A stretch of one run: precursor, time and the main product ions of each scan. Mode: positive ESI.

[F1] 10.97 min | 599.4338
175.138 11
243.120 11
317.172 15
319.196 61
326.983 11
335.021 10
337.206 100
338.208 11
343.196 20
355.208 11
383.170 11
389.249 19
413.050 12
429.291 11
449.715 12
452.006 12
509.579 12
512.103 12
531.262 11
534.188 11
561.356 13
576.389 12

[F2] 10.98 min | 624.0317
125.990 1
269.936 1
287.947 1
289.944 2
291.937 1
331.951 2
343.194 2
351.959 1
353.954 1
393.970 4
413.975 1
415.975 3
455.987 3
457.984 1
475.991 3
477.988 5
540.007 15
541.006 3
558.016 6
622.029 100
624.035 3

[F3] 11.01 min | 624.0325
267.942 1
269.935 1
289.941 1
331.951 2
351.959 1
352.946 1
393.971 3
413.977 2
415.971 4
455.987 2
475.992 4
477.987 6
478.987 1
540.005 14
541.007 2
558.014 5
622.029 100
624.030 3

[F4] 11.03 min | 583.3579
164.991 6
278.915 6
341.303 7
348.415 6
369.273 6
375.379 8
394.088 5
428.221 6
431.184 5
449.190 5
452.501 6
454.964 5
458.111 6
495.202 5
508.138 6
516.467 6
532.240 6
544.175 5
544.300 5
558.008 15
581.086 5
583.357 100

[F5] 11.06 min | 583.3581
72.897 6
173.057 6
184.108 7
188.084 7
232.113 11
245.122 7
245.213 8
285.895 8
311.146 6
335.017 7
360.242 8
367.657 8
390.867 8
402.912 6
426.950 8
443.256 7
496.754 8
508.080 6
516.933 7
558.014 8
581.806 7
583.358 100

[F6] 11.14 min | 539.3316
133.080 11
141.003 11
202.085 10
215.946 9
217.077 11
218.878 10
253.088 9
264.968 12
289.893 13
308.037 9
371.222 9
393.054 9
416.207 11
426.473 11
427.217 16
428.003 10
438.209 10
455.253 14
459.266 9
494.193 11
502.113 9
539.332 100

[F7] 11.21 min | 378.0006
116.987 6
139.076 6
156.992 8
166.003 6
231.095 6
248.082 6
279.219 6
295.193 44
296.193 17
296.844 7
296.871 7
297.185 10
309.723 6
312.837 10
313.202 100
313.334 8
314.212 18
331.175 7
331.214 25
332.215 14
349.215 7
363.244 6

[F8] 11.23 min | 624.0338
289.945 1
331.955 2
351.959 1
393.972 3
413.975 2
415.968 2
455.987 3
457.981 1
475.994 3
477.989 4
478.986 1
540.005 14
541.012 2
558.016 4
622.029 100
624.034 3

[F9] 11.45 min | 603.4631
171.966 4
200.073 4
226.047 4
319.193 23
319.238 4
320.194 4
321.209 60
322.210 16
323.206 8
335.877 4
337.203 12
339.220 100
340.224 24
340.265 4
341.222 6
342.231 5
357.231 17
358.231 12
360.212 4
389.181 4
529.974 5
566.181 4

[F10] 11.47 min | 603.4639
137.016 3
237.971 3
279.218 4
319.190 4
321.210 75
321.275 3
322.213 16
323.179 4
323.214 3
337.205 10
338.202 4
339.220 100
339.274 6
340.222 21
341.219 5
342.271 3
357.230 13
358.238 12
359.234 3
381.298 3
386.136 4
524.012 3

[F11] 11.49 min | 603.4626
99.985 5
123.002 5
135.119 4
248.910 5
295.176 5
319.193 10
321.209 75
322.215 15
337.204 21
338.207 6
339.220 100
340.224 23
340.368 5
341.222 6
355.217 16
357.232 19
359.229 5
361.221 4
381.920 5
427.221 5
477.959 5
564.038 6

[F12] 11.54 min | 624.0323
289.943 1
331.954 2
351.960 1
353.958 1
393.971 3
413.980 3
415.971 2
455.985 2
457.977 1
475.991 4
477.990 5
540.005 14
541.006 2
558.017 4
559.015 1
622.029 100
624.031 3

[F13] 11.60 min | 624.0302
269.934 1
289.943 1
291.938 2
331.955 3
351.960 1
393.971 4
413.978 3
415.970 3
455.984 3
457.983 1
475.992 4
477.988 6
478.984 2
540.006 14
541.012 3
558.015 5
622.029 100
624.033 3

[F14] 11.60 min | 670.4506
107.086 13
252.092 11
290.891 11
298.021 13
366.034 10
368.222 12
372.912 11
402.138 16
418.211 14
431.188 13
440.909 11
485.069 18
602.162 15
602.255 11
612.886 11
622.029 22
622.154 11
623.033 17
649.412 13
650.396 11
654.809 14
670.456 100

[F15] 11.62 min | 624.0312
289.943 1
331.952 2
349.964 1
351.962 2
393.972 3
413.978 2
415.970 2
455.987 2
457.982 1
475.994 3
477.988 6
478.989 1
540.004 13
541.007 1
558.015 6
559.020 1
622.029 100
624.033 3

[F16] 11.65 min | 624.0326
289.944 1
331.953 2
351.963 1
352.944 2
393.972 3
395.966 1
413.976 3
415.973 2
455.987 2
457.982 1
475.993 3
477.988 5
478.989 1
540.004 13
541.009 2
558.016 6
622.029 100
624.035 3

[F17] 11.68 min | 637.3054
147.123 15
163.011 9
171.023 9
237.168 10
271.949 10
301.028 11
311.276 9
313.193 10
337.020 30
355.221 9
363.248 9
393.086 28
394.132 9
455.856 13
469.108 13
476.476 11
525.180 26
526.176 21
581.238 100
582.241 18
583.255 11
637.311 14

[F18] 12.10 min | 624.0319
269.938 1
289.941 1
309.952 1
331.954 2
349.958 1
351.957 1
393.969 5
413.974 2
415.973 2
455.983 3
457.983 1
475.995 4
477.990 5
478.991 1
540.006 15
541.011 2
558.016 5
622.028 100
624.034 3

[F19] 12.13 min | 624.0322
290.928 1
331.953 1
351.960 2
393.971 3
413.974 2
415.971 2
455.986 3
457.980 1
475.995 2
477.988 5
540.005 13
541.010 3
558.016 4
559.014 1
622.029 100
624.031 4

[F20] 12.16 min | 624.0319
289.944 1
331.952 2
351.956 2
353.951 1
393.970 3
395.965 1
413.979 2
415.972 2
455.987 3
475.995 3
477.989 5
540.004 14
541.005 2
558.016 6
622.029 100
624.033 4

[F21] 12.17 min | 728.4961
106.909 11
133.984 10
313.919 13
332.933 11
334.311 10
382.862 10
385.777 11
389.248 10
447.322 11
455.780 11
520.111 12
536.759 10
537.658 10
540.533 13
552.677 10
573.298 10
581.365 10
622.998 11
671.517 11
672.100 12
699.476 14
728.498 100

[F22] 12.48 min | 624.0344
125.991 1
291.934 1
292.929 1
331.954 2
351.960 1
393.970 3
413.978 1
415.970 2
455.988 2
475.996 3
477.988 4
540.006 14
541.005 2
558.014 4
622.028 100
624.034 3

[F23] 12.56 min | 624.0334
287.950 1
289.941 1
331.952 2
333.946 1
351.958 2
393.971 4
395.965 1
413.974 2
415.972 3
455.985 4
475.992 4
477.990 5
540.005 11
541.007 2
558.015 5
622.029 100
624.033 2

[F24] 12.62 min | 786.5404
177.111 12
184.072 42
208.070 11
237.143 11
250.080 10
252.266 9
345.657 10
363.779 12
383.045 9
400.782 10
456.332 10
464.252 12
505.334 10
546.787 10
559.396 9
604.535 11
605.694 10
622.486 9
623.018 10
661.436 11
784.405 9
786.539 100

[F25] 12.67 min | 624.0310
331.952 2
352.945 1
393.972 3
413.977 2
415.972 2
455.988 3
457.983 1
475.996 3
477.987 5
540.006 14
541.008 2
558.015 5
559.018 1
622.028 100
624.032 3

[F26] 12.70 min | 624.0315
269.933 1
289.945 1
290.929 1
329.960 1
331.953 2
351.961 1
353.958 1
373.965 2
393.970 3
413.974 2
414.973 1
415.972 3
455.988 3
475.992 3
477.986 5
540.004 13
541.007 2
558.012 5
559.014 1
622.029 100
624.031 3

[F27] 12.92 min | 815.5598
91.051 13
124.998 13
184.072 94
185.068 16
208.002 18
226.948 12
267.270 14
284.818 26
293.282 11
342.773 11
361.062 14
367.261 13
404.744 14
407.001 13
481.769 14
509.355 11
518.727 12
548.898 18
604.524 11
633.551 21
634.591 17
815.558 100

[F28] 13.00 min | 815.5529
111.108 13
184.074 100
185.071 11
190.905 11
191.105 13
207.995 12
284.815 11
285.875 13
293.200 10
357.862 11
366.003 14
368.379 10
381.304 12
454.170 12
511.576 13
602.353 13
631.551 12
632.412 11
633.577 13
637.035 11
757.467 11
815.563 22

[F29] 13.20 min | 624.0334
290.927 1
331.957 2
351.960 1
393.968 3
413.977 2
415.973 2
455.992 2
457.985 1
475.993 3
477.988 5
540.005 13
541.004 2
558.015 4
622.029 100
624.032 3

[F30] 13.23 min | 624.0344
289.946 1
331.954 2
393.968 3
413.975 2
415.971 2
455.987 3
475.991 3
477.987 5
540.006 12
541.006 2
558.015 4
622.029 100
624.032 3

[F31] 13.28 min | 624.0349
289.943 1
290.925 1
311.951 1
331.951 2
351.959 2
393.970 5
413.977 2
415.972 2
455.985 3
457.985 1
475.992 4
477.987 6
478.985 1
540.005 14
541.002 2
558.016 6
622.029 100
624.032 3

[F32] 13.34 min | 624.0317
289.940 1
311.947 1
331.954 1
351.957 1
373.967 1
393.969 3
413.980 2
415.973 2
455.986 3
457.983 2
475.992 2
477.989 6
478.995 1
540.005 11
541.014 1
558.018 7
559.017 1
622.029 100
624.029 4

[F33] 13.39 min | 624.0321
269.934 1
331.954 2
351.961 2
353.960 1
393.969 3
413.975 2
415.973 2
455.984 3
457.983 1
475.993 4
477.990 5
478.982 1
540.007 15
541.008 2
558.017 5
622.029 100
624.034 2

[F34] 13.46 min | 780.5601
95.083 7
104.115 6
124.997 7
146.980 10
184.073 100
184.227 6
232.013 7
352.327 8
378.745 7
391.269 6
483.120 6
575.497 8
576.547 6
597.481 13
598.475 7
598.536 6
604.617 6
721.487 15
722.479 6
733.493 6
768.512 7
780.557 16

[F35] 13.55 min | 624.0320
125.992 2
289.940 1
331.953 1
351.959 1
353.953 1
393.970 3
395.965 1
413.976 2
415.974 2
455.988 3
475.993 4
477.988 5
540.005 11
541.007 2
558.012 4
622.029 100
624.033 3

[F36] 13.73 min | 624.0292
289.943 1
290.928 1
311.950 1
331.955 2
351.957 1
393.969 4
413.974 1
415.974 2
455.988 2
457.991 1
475.993 4
477.990 5
540.005 13
541.006 1
558.013 4
622.029 100
624.031 3

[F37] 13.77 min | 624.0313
269.936 1
289.942 1
331.952 1
393.968 3
413.975 2
415.972 1
455.986 2
475.992 3
477.989 4
478.986 1
540.005 12
541.005 2
558.014 4
622.028 100
624.033 3

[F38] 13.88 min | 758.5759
148.931 10
170.944 10
184.072 100
184.884 10
191.926 10
242.856 8
284.817 13
311.838 9
317.980 8
346.798 8
385.722 10
494.370 8
497.211 8
542.672 10
544.612 9
548.618 9
594.287 8
620.552 9
646.818 8
672.440 9
756.484 9
757.007 12

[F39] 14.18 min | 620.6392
125.991 7
204.974 8
246.920 7
287.944 7
289.940 12
290.926 7
291.937 9
311.942 7
312.005 7
331.950 16
351.963 9
353.956 8
393.969 24
413.978 15
415.973 14
455.990 14
457.983 8
475.993 25
477.988 40
540.007 100
541.012 12
558.017 31

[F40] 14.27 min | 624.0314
267.937 1
287.952 1
290.928 1
331.949 2
351.960 2
352.947 2
353.957 1
393.969 3
413.979 2
415.970 2
455.988 3
475.992 4
477.987 6
478.981 1
540.006 12
541.007 2
558.014 4
622.029 100
624.032 3

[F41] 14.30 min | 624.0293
289.941 1
311.945 1
331.955 2
351.958 1
352.945 1
353.955 2
393.971 3
413.976 2
415.974 2
455.986 1
475.994 3
477.990 6
540.004 13
541.008 2
558.013 4
622.029 100
624.034 3

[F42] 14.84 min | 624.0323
125.995 1
168.002 3
186.968 1
269.939 2
289.942 1
290.003 1
290.925 2
309.952 1
331.952 4
351.961 2
353.958 2
393.973 4
413.975 2
415.968 2
455.989 6
475.991 2
477.990 7
540.004 17
541.012 3
558.019 6
622.029 100
624.033 3

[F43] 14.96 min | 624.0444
186.963 2
269.937 2
287.948 2
291.936 2
311.944 1
331.955 2
352.945 1
354.940 2
393.969 4
413.976 3
415.975 3
434.015 1
455.987 1
457.990 2
475.997 5
477.988 9
540.006 15
541.008 3
558.018 4
622.028 100
622.166 2
622.412 1

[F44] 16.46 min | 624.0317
269.938 1
289.940 1
331.954 2
351.961 1
393.972 3
413.977 2
415.974 2
455.987 4
457.981 1
475.995 4
477.988 6
540.006 14
541.008 3
558.016 4
622.029 100
624.030 4

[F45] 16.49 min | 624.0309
269.936 1
331.953 2
351.960 2
393.970 2
413.976 2
415.971 3
455.985 3
457.984 2
475.995 3
477.988 4
540.005 13
541.007 2
558.016 5
622.028 100
624.033 3

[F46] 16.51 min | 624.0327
269.937 1
289.943 1
331.953 1
351.959 1
393.969 4
413.974 2
415.973 2
455.990 3
457.984 1
475.993 2
477.989 5
540.005 11
541.007 2
558.013 4
559.019 1
622.029 100
624.031 3

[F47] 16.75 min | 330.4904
128.871 24
144.865 11
162.877 11
171.878 10
172.862 79
180.883 13
190.872 100
200.867 33
201.866 14
202.870 38
208.882 46
210.867 12
218.867 21
220.884 16
226.892 14
236.875 23
246.860 37
247.863 17
248.863 14
254.885 10
264.872 33
282.882 11

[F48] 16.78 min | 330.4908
143.857 13
164.879 18
171.866 13
172.862 94
174.873 18
180.888 25
188.868 13
190.871 100
191.872 13
197.890 13
200.867 28
201.866 35
202.875 17
208.882 74
219.871 14
220.883 14
226.893 21
236.873 29
246.862 14
254.884 24
264.873 28
266.878 14

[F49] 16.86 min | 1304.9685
225.021 9
431.782 9
484.704 9
622.028 13
623.061 10
659.414 11
677.988 10
681.955 10
683.950 20
701.960 100
702.949 16
703.959 49
704.945 13
711.956 25
800.060 9
869.907 9
880.830 9
897.327 9
1087.722 11
1130.739 11
1234.513 10
1304.974 20

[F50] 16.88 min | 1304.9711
245.929 9
381.791 10
622.020 26
663.918 9
681.992 13
683.949 16
701.952 100
702.959 20
703.960 55
711.947 53
712.041 9
713.943 13
714.014 9
714.937 17
739.938 13
812.232 9
835.314 10
966.040 10
1010.256 10
1094.401 12
1105.715 11
1289.308 11

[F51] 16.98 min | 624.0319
331.952 2
351.958 1
353.956 1
393.970 3
413.976 2
415.971 2
455.986 2
475.992 3
477.987 5
540.004 12
541.008 1
558.015 5
622.028 100
624.031 3

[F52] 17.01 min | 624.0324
331.955 1
351.960 1
393.970 2
413.975 2
415.973 2
455.987 3
475.994 3
477.989 4
540.006 11
541.005 2
558.016 4
622.030 100
624.034 2

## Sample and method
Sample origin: Homo sapiens
MS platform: maXis
Preparation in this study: 2013 protocol into aqueous and organic fractions; UPLC-QTOF MS on a maXis instrument.
This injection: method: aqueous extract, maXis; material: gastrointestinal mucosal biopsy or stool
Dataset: Human dataset
Accession: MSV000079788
